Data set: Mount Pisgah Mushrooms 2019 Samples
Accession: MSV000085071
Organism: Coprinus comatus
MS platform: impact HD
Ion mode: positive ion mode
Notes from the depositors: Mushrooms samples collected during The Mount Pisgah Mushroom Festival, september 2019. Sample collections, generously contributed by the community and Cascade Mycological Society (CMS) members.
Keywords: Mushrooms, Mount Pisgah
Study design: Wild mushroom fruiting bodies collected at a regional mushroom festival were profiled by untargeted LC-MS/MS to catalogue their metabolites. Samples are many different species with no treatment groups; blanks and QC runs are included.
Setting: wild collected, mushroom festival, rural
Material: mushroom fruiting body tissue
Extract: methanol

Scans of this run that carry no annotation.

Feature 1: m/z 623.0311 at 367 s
291.9273	43
331.9444	95
351.9500	52
393.9634	143
413.9683	103
415.9643	102
455.9825	121
475.9884	153
477.9875	300
478.9789	47
540.0048	761
541.0120	89
558.0175	234
623.0328	999

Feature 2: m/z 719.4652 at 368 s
81.0394	91
120.9397	203
263.2223	96
439.2172	83
575.5020	233
576.5019	92
599.5030	724
600.5033	324
601.5099	125
621.4837	999
622.4918	591
623.4894	136
717.4872	195
719.4670	519

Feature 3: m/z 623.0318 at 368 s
289.9300	60
331.9423	87
351.9499	80
393.9608	197
413.9683	83
415.9650	134
455.9853	150
457.9778	78
475.9869	221
477.9845	330
540.0040	807
541.0074	83
558.0162	228
623.0312	999

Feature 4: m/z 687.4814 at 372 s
154.9865	17
264.2553	24
282.2654	34
335.2086	103
336.2148	28
373.2260	20
391.2377	45
549.4790	37
575.5030	30
668.6180	23
669.6359	21
684.4586	40
685.4644	329
687.4812	999

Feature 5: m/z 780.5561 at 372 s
184.0535	999
185.0576	48
207.9791	27
262.2391	24
263.2242	47
337.2645	42
350.2591	35
500.4776	29
518.4883	29
599.5031	431
600.5073	144
685.4990	25
695.5233	27
780.5570	38

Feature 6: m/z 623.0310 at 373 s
289.9315	42
331.9426	76
351.9516	72
393.9634	139
413.9699	117
415.9663	125
455.9799	131
457.9803	76
475.9879	146
477.9828	326
540.0031	798
541.0054	92
558.0143	254
623.0309	999

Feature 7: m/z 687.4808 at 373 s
184.0527	19
282.2650	45
317.1973	35
335.2097	103
336.2151	24
349.1873	21
391.2360	38
547.3643	22
549.4842	31
668.6218	31
684.4534	23
685.4664	327
685.5759	23
687.4814	999

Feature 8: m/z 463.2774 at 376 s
131.0213	12
355.2150	333
356.2197	90
357.2168	8
373.2289	10
374.2312	6
461.3305	6
463.2767	999

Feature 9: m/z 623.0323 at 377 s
331.9428	81
351.9516	83
393.9623	175
395.9556	57
413.9703	116
415.9663	134
455.9828	163
457.9692	54
475.9920	193
477.9822	309
540.0029	936
541.0054	106
558.0146	271
623.0314	999

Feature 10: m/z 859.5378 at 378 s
95.0572	34
109.0740	27
123.0911	42
137.1081	25
184.0539	56
263.2243	89
264.2226	23
283.0055	138
319.2539	29
337.2621	72
599.5027	999
600.5084	488
601.5095	106
857.5188	20

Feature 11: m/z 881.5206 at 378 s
184.0554	24
263.2274	22
264.9940	33
283.0061	999
284.0112	77
285.0120	27
575.5019	37
577.5186	48
599.5027	136
600.5059	126
601.5115	50
621.4852	80
622.4915	39
881.5186	255

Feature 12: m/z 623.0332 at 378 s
289.9312	55
291.9301	49
331.9442	53
351.9505	59
393.9644	172
413.9718	89
415.9665	107
455.9810	152
475.9889	153
477.9824	230
540.0040	824
541.0085	89
558.0151	250
623.0321	999

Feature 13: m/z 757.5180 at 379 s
81.0385	49
154.9884	79
184.0536	598
245.2131	53
263.2229	187
337.2686	79
498.3757	74
573.4870	75
575.5020	304
576.5024	77
599.5037	999
600.5056	397
601.5131	86
615.5358	97

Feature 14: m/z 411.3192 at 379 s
107.0586	53
145.0790	74
147.0560	45
158.0495	47
173.0751	999
174.0784	190
175.0902	280
191.0871	958
192.0917	104
213.1096	89
215.1266	120
241.1435	49
393.3074	120
411.3184	60

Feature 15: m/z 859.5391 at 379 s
81.0387	17
95.0564	21
109.0745	19
121.0756	17
123.0921	29
135.0930	18
184.0536	31
263.2223	80
283.0052	66
337.2646	59
599.5026	999
600.5067	469
601.5116	116
602.5099	16

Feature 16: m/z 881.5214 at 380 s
203.0350	14
263.2231	13
283.0058	999
284.0092	65
285.0102	23
439.2165	15
575.5024	28
577.5189	29
599.5035	154
600.5057	101
601.5115	41
621.4836	70
622.4925	30
881.5200	233

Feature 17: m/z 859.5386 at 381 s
81.0397	26
95.0576	40
109.0737	37
123.0914	28
161.1111	28
175.1267	31
184.0533	28
263.2225	114
264.2271	28
283.0062	50
337.2625	49
599.5020	999
600.5067	471
601.5098	134

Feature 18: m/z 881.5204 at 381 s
263.2236	15
264.9953	18
283.0061	999
284.0094	66
439.2161	14
495.3058	22
575.5076	18
577.5157	35
599.5026	148
600.5081	93
601.5111	36
621.4856	68
622.4890	33
881.5208	219

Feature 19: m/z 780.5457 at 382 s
184.0533	999
185.0566	48
263.2230	44
264.2541	259
265.2577	57
280.2499	48
337.2606	36
502.4947	224
503.4973	82
520.5049	303
521.5094	130
599.5017	381
600.5068	103
639.4992	62

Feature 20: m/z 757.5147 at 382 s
95.0572	80
109.0741	81
184.0534	523
263.2232	167
337.2642	120
573.4853	91
575.5034	268
576.5073	73
597.4885	161
598.4883	81
599.5015	999
600.5057	521
601.5066	99
615.5343	79

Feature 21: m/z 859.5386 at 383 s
81.0397	26
95.0568	30
109.0738	17
123.0911	25
135.0925	17
161.1102	19
184.0538	18
245.2115	25
263.2240	78
283.0081	27
337.2633	51
599.5026	999
600.5057	438
601.5077	101

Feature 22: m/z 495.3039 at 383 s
81.0368	7
140.0410	6
154.9858	22
282.2698	6
337.2624	33
338.2651	9
355.2155	304
356.2228	75
357.2227	17
463.2775	13
492.3117	8
493.2397	9
493.3333	15
495.3037	999

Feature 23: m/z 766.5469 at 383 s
120.9394	75
163.9850	101
184.0530	419
207.9805	237
561.4869	85
562.4892	46
583.4645	74
599.4996	71
600.5056	121
622.4856	56
720.4661	55
763.5164	110
764.5345	60
766.5452	999

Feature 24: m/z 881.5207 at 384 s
264.9937	21
283.0060	999
284.0096	75
285.0106	19
301.0188	13
439.2182	18
575.5021	13
577.5159	30
599.5027	175
600.5067	95
601.5083	37
621.4843	70
622.4862	31
881.5213	244

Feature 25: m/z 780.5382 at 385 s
184.0537	999
264.2547	494
265.2570	99
280.2515	119
303.2201	76
359.2501	139
502.4960	449
503.4983	176
520.5058	650
521.5107	274
599.5026	394
600.5070	134
639.4987	282
640.5005	104

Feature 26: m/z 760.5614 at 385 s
95.0576	60
154.9871	69
163.9867	88
184.0537	382
263.2237	185
337.2618	135
573.4859	66
575.5024	270
576.5050	112
598.4880	48
599.5020	999
600.5059	494
601.5119	114
621.4852	54

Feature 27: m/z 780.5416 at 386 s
184.0533	999
263.2234	48
264.2546	643
265.2579	120
280.2512	115
502.4943	490
503.4984	222
520.5062	683
521.5108	251
599.5004	309
600.5074	104
638.3862	58
639.4995	76
762.5319	59

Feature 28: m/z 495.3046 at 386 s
132.0763	32
154.9882	47
165.0335	41
219.0872	34
237.0919	38
300.2798	30
337.2628	92
355.2148	839
356.2205	192
373.2314	29
492.3687	32
493.2029	29
493.3143	52
495.3038	999

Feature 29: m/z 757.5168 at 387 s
184.0530	387
245.2115	92
257.2108	82
263.2224	120
274.2400	157
275.2238	104
337.2661	103
528.4694	104
546.4842	139
575.5009	194
597.4874	73
599.5020	999
600.5073	488
601.5133	74

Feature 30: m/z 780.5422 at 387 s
184.0534	999
264.2549	683
265.2576	149
280.2512	136
502.4959	583
503.4994	213
520.5054	791
521.5099	311
522.5087	56
599.5020	327
600.5040	107
638.3864	391
639.3907	115
762.5328	69

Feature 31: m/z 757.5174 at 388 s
184.0535	327
245.2106	122
257.2117	61
263.2225	130
274.2400	73
275.2227	60
337.2641	113
575.5040	238
576.5065	58
599.5029	999
600.5070	473
601.5135	144
613.4835	74
615.5346	65

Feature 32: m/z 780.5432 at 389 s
184.0535	999
264.2547	795
265.2580	139
280.2523	201
502.4958	663
503.4989	215
520.5059	841
521.5082	327
599.5024	333
600.5038	109
638.3896	420
639.3943	173
762.5329	86
764.5289	56

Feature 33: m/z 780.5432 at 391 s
184.0535	999
264.2550	628
265.2564	154
280.2508	151
502.4940	548
503.4990	225
504.4995	43
520.5057	789
521.5089	326
599.5009	313
600.5049	73
638.3870	92
762.5331	66
763.5333	45

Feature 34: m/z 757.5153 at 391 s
95.0554	38
109.0742	46
123.0922	37
184.0532	293
245.2130	51
263.2210	133
264.2269	40
337.2652	91
575.5024	197
576.5057	68
599.5028	999
600.5054	519
601.5092	89
615.5328	42

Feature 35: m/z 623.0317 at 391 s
289.9317	85
331.9434	107
351.9541	76
373.9532	56
393.9630	172
413.9689	135
415.9673	148
455.9865	132
475.9879	143
477.9844	334
540.0040	929
541.0079	112
558.0168	300
623.0325	999

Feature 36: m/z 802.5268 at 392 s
184.0539	939
185.0568	165
207.9795	111
283.0061	999
284.0111	57
502.4991	43
542.4893	502
543.4882	159
599.5009	64
600.5072	51
763.4279	56
764.4264	60
781.5684	74
802.5252	272

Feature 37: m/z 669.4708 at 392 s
317.1976	104
318.1984	22
319.2107	16
373.2268	73
374.2280	23
375.2441	17
376.2470	9
573.4842	11
574.4908	10
575.5057	17
622.0270	21
666.4994	19
667.4591	26
669.4725	999

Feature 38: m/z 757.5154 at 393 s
95.0570	49
123.0908	58
135.0925	44
163.1262	43
184.0535	384
245.2114	54
263.2236	107
337.2632	107
573.4918	46
575.5003	208
599.5026	999
600.5060	492
601.5080	89
656.5024	42

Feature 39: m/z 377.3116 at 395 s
69.0379	93
149.1085	135
157.0790	999
158.0812	137
159.0945	641
171.0962	111
183.0971	82
197.1138	172
223.1305	75
237.1487	102
251.1641	96
252.1722	78
375.2987	74
377.3111	612

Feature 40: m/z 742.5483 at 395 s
184.0532	226
278.2352	385
290.2353	839
291.2349	193
292.2520	210
308.2463	287
348.2813	150
461.2005	230
544.4713	245
561.4846	153
562.4807	538
563.4849	215
599.5027	999
600.5065	475

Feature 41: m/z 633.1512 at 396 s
181.0628	17
223.0450	19
225.0451	19
277.2029	24
285.0014	18
286.0005	16
355.0586	20
356.0633	25
357.0615	61
630.2742	27
631.3785	15
631.4554	21
631.4890	20
633.1492	999

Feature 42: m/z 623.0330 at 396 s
289.9304	72
331.9440	88
351.9510	73
393.9605	167
413.9684	77
415.9652	106
455.9812	136
457.9816	66
475.9893	156
477.9875	298
540.0037	764
541.0002	77
558.0167	249
623.0314	999

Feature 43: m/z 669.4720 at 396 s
95.0567	16
317.1971	207
318.2029	57
335.2098	37
337.2679	17
373.2284	133
374.2290	34
573.4801	15
575.4967	35
622.0375	31
666.5015	17
667.3217	16
667.4552	999
669.4699	588

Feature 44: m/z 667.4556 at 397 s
282.2667	24
317.1972	176
318.2001	53
335.2109	27
373.2266	131
374.2295	40
409.2444	21
523.4716	23
573.4786	22
622.0349	28
646.6123	23
665.4421	28
665.4910	40
667.4565	999

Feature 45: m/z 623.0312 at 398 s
125.9656	48
331.9460	54
351.9493	65
393.9615	142
413.9677	120
415.9648	95
455.9821	156
457.9741	57
475.9887	135
477.9842	412
540.0037	934
541.0070	101
558.0132	349
623.0317	999

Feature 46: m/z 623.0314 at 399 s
289.9286	56
331.9421	82
351.9451	75
393.9622	160
395.9603	56
413.9676	108
415.9658	137
455.9800	144
475.9923	205
477.9846	392
540.0036	951
541.0081	98
558.0087	212
623.0319	999

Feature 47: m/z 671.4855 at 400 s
317.1971	137
318.2025	102
319.2151	60
373.2316	108
374.2259	66
375.2445	57
573.4850	118
575.4998	189
576.5026	105
653.4690	69
654.4663	66
668.4560	999
669.4665	844
671.4881	743

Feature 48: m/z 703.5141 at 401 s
184.0532	16
263.2252	8
337.2651	19
367.2372	114
368.2381	23
423.2656	61
424.2730	17
461.1922	8
561.4860	27
575.5038	11
576.5082	9
701.5020	23
701.5594	12
703.5130	999

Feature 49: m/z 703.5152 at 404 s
184.0518	30
367.2373	45
423.2685	45
461.1995	19
531.3571	19
561.4854	81
562.4910	44
575.4999	61
587.5110	17
602.5156	28
700.5079	23
701.3939	18
701.4952	62
703.5134	999

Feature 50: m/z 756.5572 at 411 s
95.0567	23
109.0742	21
184.0532	999
185.0565	52
239.2213	26
263.2218	41
313.2626	36
337.2635	34
350.2589	31
575.5023	598
576.5048	191
599.5028	107
600.5052	41
756.5562	43

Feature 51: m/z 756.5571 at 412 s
95.0566	23
123.0919	20
184.0534	999
185.0567	55
239.2222	31
263.2232	35
313.2626	33
337.2659	35
350.2587	30
575.5021	611
576.5049	197
599.5023	109
600.5071	38
756.5579	38

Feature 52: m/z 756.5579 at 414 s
95.0568	17
123.0909	17
184.0535	999
185.0567	52
239.2215	31
263.2228	42
313.2631	33
337.2651	38
350.2587	28
575.5024	655
576.5049	184
599.5032	101
600.5048	41
756.5594	41

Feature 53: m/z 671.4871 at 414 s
123.0926	22
335.2094	135
336.2084	30
337.2676	49
391.2410	56
543.3600	18
561.4848	27
573.4913	39
575.5035	39
576.5025	18
577.5024	18
668.4698	28
669.4732	52
671.4869	999

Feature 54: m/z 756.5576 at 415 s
95.0565	23
109.0739	22
184.0534	999
185.0564	65
239.2209	23
263.2234	36
313.2635	32
337.2643	36
350.2596	34
575.5018	619
576.5055	182
599.5031	103
600.5083	46
756.5549	35

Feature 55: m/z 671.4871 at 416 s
95.0594	11
335.2093	126
336.2169	23
337.2214	36
337.2619	23
391.2399	51
392.2395	15
531.3651	25
561.4882	12
571.4210	12
575.5031	27
576.5050	13
669.4691	31
671.4866	999

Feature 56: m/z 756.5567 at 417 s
109.0736	22
184.0534	999
185.0569	60
239.2222	27
263.2222	44
313.2621	30
337.2633	35
350.2597	34
575.5025	603
576.5055	171
597.4854	24
599.5008	106
600.5078	41
756.5544	25

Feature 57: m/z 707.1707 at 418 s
337.2633	144
357.0611	112
495.2635	125
531.4020	151
551.3254	230
607.3881	232
613.4867	110
663.4501	284
664.4584	82
703.5059	180
704.5132	232
704.5846	98
705.5259	999
707.1691	568

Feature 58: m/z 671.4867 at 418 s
235.1191	14
319.2161	16
335.2098	109
336.2146	14
337.2222	15
337.2654	25
391.2381	81
393.2558	16
531.3647	18
532.3707	18
557.3745	15
575.5080	22
669.4695	57
671.4883	999

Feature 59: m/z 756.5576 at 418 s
123.0908	20
184.0535	999
185.0570	58
239.2209	28
263.2232	37
313.2625	25
337.2654	37
350.2607	34
575.5017	631
576.5067	173
597.4858	20
599.5025	110
600.5078	43
756.5562	28

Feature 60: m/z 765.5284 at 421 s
95.0567	102
120.9400	366
163.9868	999
575.5047	197
576.5042	424
577.5097	966
578.5120	152
601.5169	315
602.5200	126
623.5027	599
624.5044	194
721.4810	303
722.4835	157
765.5272	220

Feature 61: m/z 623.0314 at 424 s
115.0595	66
331.9404	122
333.9365	77
393.9640	174
413.9698	129
415.9663	104
449.2920	69
455.9842	207
475.9880	236
477.9822	290
540.0021	895
541.0023	78
558.0141	307
623.0322	999

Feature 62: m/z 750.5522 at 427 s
496.3228	6
750.5520	999

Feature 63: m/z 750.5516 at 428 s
184.0541	6
750.5519	999

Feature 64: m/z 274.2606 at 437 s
88.0459	90
106.0598	47
118.0382	30
179.0647	43
193.0862	32
205.0826	38
218.0923	33
230.2314	41
231.1269	34
233.1129	31
254.2359	57
256.2473	144
272.1536	41
274.2605	999

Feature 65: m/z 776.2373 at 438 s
184.0537	999
223.0474	261
281.0383	137
284.9958	174
299.0516	245
300.0514	117
355.0605	776
356.0616	267
357.0627	171
359.0191	276
371.0937	216
429.0835	151
704.6189	194
705.6212	119

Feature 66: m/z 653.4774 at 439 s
252.2549	137
264.2543	485
265.2392	155
282.2658	999
283.2697	136
300.2780	451
317.1988	152
318.2887	71
356.3442	71
602.5897	63
620.5988	192
638.6087	726
639.6115	238
653.4756	994

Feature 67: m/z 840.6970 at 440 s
259.2277	138
276.2553	999
277.2571	140
294.2665	83
384.3758	200
480.4358	156
642.6189	381
643.6222	197
644.6316	80
660.6307	214
661.6373	97
704.6199	76
822.6887	139
823.6935	112

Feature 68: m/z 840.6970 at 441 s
259.2269	181
276.2552	999
277.2594	193
294.2663	92
384.3767	196
480.4370	175
642.6182	394
643.6219	193
644.6296	124
660.6271	259
661.6359	93
704.6167	67
822.6829	147
823.6902	113

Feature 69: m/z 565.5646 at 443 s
105.0403	22
281.2834	173
282.2659	999
283.2686	235
284.2757	33
299.2938	292
300.2991	63
309.3144	183
310.2994	962
311.3041	233
312.3047	39
327.3263	267
328.3280	65
565.5609	81

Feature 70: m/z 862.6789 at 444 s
105.0426	10
184.0558	18
575.4993	24
576.5052	12
597.4907	18
598.4877	9
695.4630	18
696.4697	15
717.4429	19
745.4838	14
804.5552	13
805.5430	11
859.7439	9
862.6780	999

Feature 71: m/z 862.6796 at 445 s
166.0642	10
184.0539	16
561.4847	12
575.5022	26
597.4836	24
599.4990	12
622.4839	12
695.4609	49
696.4655	12
717.4467	20
745.4731	17
804.5549	32
805.5642	16
862.6798	999

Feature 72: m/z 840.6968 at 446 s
259.2266	169
276.2560	999
277.2571	201
294.2668	148
384.3758	202
462.4252	65
480.4378	167
642.6209	420
643.6216	189
644.6305	126
660.6306	217
661.6365	136
822.6918	154
823.6840	70

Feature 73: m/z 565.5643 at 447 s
281.2823	174
282.2664	999
283.2686	197
284.2803	42
299.2939	174
300.2956	66
309.3151	189
310.2991	850
311.3037	181
327.3257	255
328.3318	74
563.3517	33
563.3964	25
565.5654	55

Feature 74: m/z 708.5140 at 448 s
439.1992	139
495.2624	759
496.2641	222
497.2715	90
551.3257	868
552.3356	294
553.3254	67
595.4716	59
607.3907	999
608.3956	414
609.4017	65
663.4580	658
664.4578	338
665.4612	79

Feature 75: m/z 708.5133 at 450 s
439.1999	100
440.2023	57
495.2623	642
496.2644	268
497.2692	54
551.3250	899
552.3322	354
553.3311	83
607.3911	999
608.3921	439
609.3959	77
663.4551	680
664.4556	396
665.4622	80

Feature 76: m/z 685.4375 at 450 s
239.2240	17
264.2562	27
281.2805	16
282.2659	68
299.2948	19
300.2781	24
310.3012	44
327.3247	23
565.5645	34
575.4996	106
622.0270	27
664.6212	33
665.6239	15
685.4368	999

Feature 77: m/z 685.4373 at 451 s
95.0579	36
109.0742	20
181.0637	22
264.2559	27
282.2650	105
299.2960	56
300.2818	20
310.2988	32
565.5624	29
575.5043	112
622.0229	43
664.6187	35
665.6387	24
685.4363	999

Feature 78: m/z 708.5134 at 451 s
439.2012	121
495.2605	642
496.2636	260
551.3272	999
552.3294	347
553.3312	71
595.4741	44
607.3903	724
608.3950	288
609.4011	125
663.4528	698
664.4560	266
665.4594	74
705.5234	55

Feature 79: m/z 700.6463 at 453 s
264.2551	357
265.2351	237
282.2654	999
283.2680	154
300.2790	271
577.5073	224
599.5006	242
601.5184	402
664.6296	296
665.6344	125
682.6351	595
683.6411	367
698.4861	206
700.6400	177

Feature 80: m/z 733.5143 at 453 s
109.0738	37
154.9877	41
239.2233	55
263.2237	74
276.2530	31
313.2610	54
337.2675	27
393.2307	42
474.3814	27
575.5018	999
576.5048	460
577.5089	103
597.4872	41
731.5803	48

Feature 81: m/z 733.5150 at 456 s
95.0566	59
109.0741	50
123.0906	33
154.9877	49
239.2211	105
263.2233	62
313.2603	43
337.2616	40
575.5019	999
576.5062	483
577.5074	116
597.4897	41
731.5705	46
731.6083	36

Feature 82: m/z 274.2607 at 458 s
88.0473	78
102.0643	108
106.0586	139
117.0427	52
148.0580	38
205.0785	47
218.0915	43
230.1260	48
230.2312	35
233.1151	44
254.2354	52
256.2486	250
257.2503	35
274.2620	999

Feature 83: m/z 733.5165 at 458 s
154.9891	47
163.9867	63
184.0518	48
239.2183	41
263.2235	59
313.2623	44
337.2610	41
573.4829	40
575.5015	999
576.5062	463
577.5126	107
597.4833	44
731.5617	42
731.6037	52

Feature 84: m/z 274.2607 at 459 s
88.0457	33
91.0266	32
102.0617	26
105.0428	53
106.0603	66
117.0460	29
179.0668	31
205.0815	29
230.1249	33
233.1121	26
254.2320	43
256.2509	120
257.2525	28
274.2603	999

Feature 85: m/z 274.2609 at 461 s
70.0326	49
88.0458	58
102.0627	49
105.0421	41
106.0607	82
191.0658	48
218.0914	43
230.2281	32
254.2321	71
256.2495	195
274.2613	999

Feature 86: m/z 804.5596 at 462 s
86.0660	123
132.0787	254
146.9592	739
575.4985	156
599.4984	356
600.5060	107
621.4868	999
622.4865	379
717.4481	181
745.4817	568
746.4833	335
747.4923	107
765.4436	159
804.5557	869

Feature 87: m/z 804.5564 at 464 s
86.0667	121
132.0773	192
146.9590	810
575.5031	277
576.5043	141
599.4961	236
600.5048	149
621.4857	909
622.4878	480
623.4977	176
717.4522	189
745.4794	726
746.4844	367
804.5526	999

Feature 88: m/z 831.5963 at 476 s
117.0649	21
132.0764	60
146.9579	18
181.0639	18
197.0637	34
265.1255	19
295.1433	17
599.4987	45
600.4990	20
717.4497	27
729.6714	17
739.4218	27
829.6591	18
831.5969	999

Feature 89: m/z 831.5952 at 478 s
86.0667	16
122.0706	30
132.0780	86
133.0818	22
165.0714	17
197.0652	20
437.1971	19
599.4875	36
601.5232	18
739.4246	27
828.5504	15
828.6641	19
829.6765	37
831.5951	999

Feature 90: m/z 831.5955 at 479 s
122.0688	12
132.0783	61
206.1896	12
237.0969	15
319.1764	12
323.1361	12
599.5049	20
717.4297	15
828.6344	18
828.7076	22
829.5759	19
829.6335	21
829.7073	12
831.5953	999

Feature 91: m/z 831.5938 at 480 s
122.0736	15
132.0762	38
243.0461	10
447.2874	14
485.2342	10
601.5122	19
692.6215	15
717.4368	11
718.4546	12
739.4274	15
828.6835	16
829.5869	11
829.7112	13
831.5959	999
